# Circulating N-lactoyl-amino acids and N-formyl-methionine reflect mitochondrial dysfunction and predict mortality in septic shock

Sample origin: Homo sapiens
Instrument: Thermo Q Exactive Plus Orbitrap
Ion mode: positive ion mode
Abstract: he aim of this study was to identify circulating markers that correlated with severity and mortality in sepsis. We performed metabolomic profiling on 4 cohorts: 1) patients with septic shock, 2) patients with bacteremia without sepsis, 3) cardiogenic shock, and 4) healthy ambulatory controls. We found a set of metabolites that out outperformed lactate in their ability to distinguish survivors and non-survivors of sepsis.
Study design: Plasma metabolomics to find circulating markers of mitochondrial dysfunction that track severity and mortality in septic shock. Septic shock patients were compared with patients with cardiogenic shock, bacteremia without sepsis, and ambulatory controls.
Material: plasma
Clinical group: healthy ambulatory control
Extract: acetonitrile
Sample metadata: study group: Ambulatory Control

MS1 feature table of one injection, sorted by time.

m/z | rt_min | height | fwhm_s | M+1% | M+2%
496.707 | 1.72 | 2.5e5 | 6 | - | -
558.294 | 1.72 | 2.4e5 | 7 | - | -
130.082 | 1.72 | 2.4e5 | 6 | - | -
124.333 | 1.72 | 1.5e5 | 5 | - | -
442.352 | 1.72 | 1.2e5 | 5 | - | -
71.073 | 1.72 | 1.2e5 | 5 | - | -
124.996 | 1.72 | 7.8e4 | 6 | - | -
199.180 | 1.72 | 7.6e4 | 11 | - | -
71.072 | 1.72 | 7.5e4 | 6 | - | -
205.086 | 1.72 | 6.9e4 | 14 | - | -
788.667 | 1.72 | 6.2e4 | 9 | - | -
578.391 | 1.74 | 8.3e5 | 7 | 28 | -
989.654 | 1.74 | 2.3e5 | 5 | - | -
997.623 | 1.74 | 1.5e5 | 4 | - | -
104.105 | 1.74 | 1.4e5 | 11 | - | -
416.316 | 1.74 | 1.2e5 | 6 | - | -
504.344 | 1.74 | 9.8e4 | 8 | - | -
122.060 | 1.74 | 7.9e4 | 30 | - | -
500.276 | 1.76 | 6.7e5 | 8 | 26 | -
973.624 | 1.76 | 1.4e5 | 5 | - | -
492.308 | 1.76 | 1.4e5 | 6 | - | -
340.248 | 1.78 | 2.4e5 | 7 | - | -
798.598 | 1.78 | 5.2e4 | 8 | - | -
144.102 | 1.80 | 7.7e5 | 5 | - | -
87.398 | 1.80 | 2.6e5 | 7 | - | -
758.624 | 1.80 | 1.2e5 | 13 | - | -
414.321 | 1.80 | 9.4e4 | 5 | - | -
192.105 | 1.80 | 8.9e4 | 13 | - | -
842.636 | 1.80 | 8.6e4 | 14 | - | -
191.081 | 1.80 | 8.0e4 | 14 | - | -
783.634 | 1.80 | 7.6e4 | 6 | - | -
815.632 | 1.80 | 6.2e4 | 16 | - | -
767.576 | 1.80 | 6.1e4 | 8 | - | -
170.117 | 1.80 | 6.1e4 | 5 | - | -
114.055 | 1.80 | 5.4e4 | 28 | - | -
466.292 | 1.80 | 5.2e4 | 8 | - | -
866.636 | 1.80 | 5.1e4 | 10 | - | -
90.065 | 1.80 | 4.5e4 | 5 | - | -
715.573 | 1.80 | 4.5e4 | 5 | - | -
179.064 | 1.80 | 3.7e4 | 18 | - | -
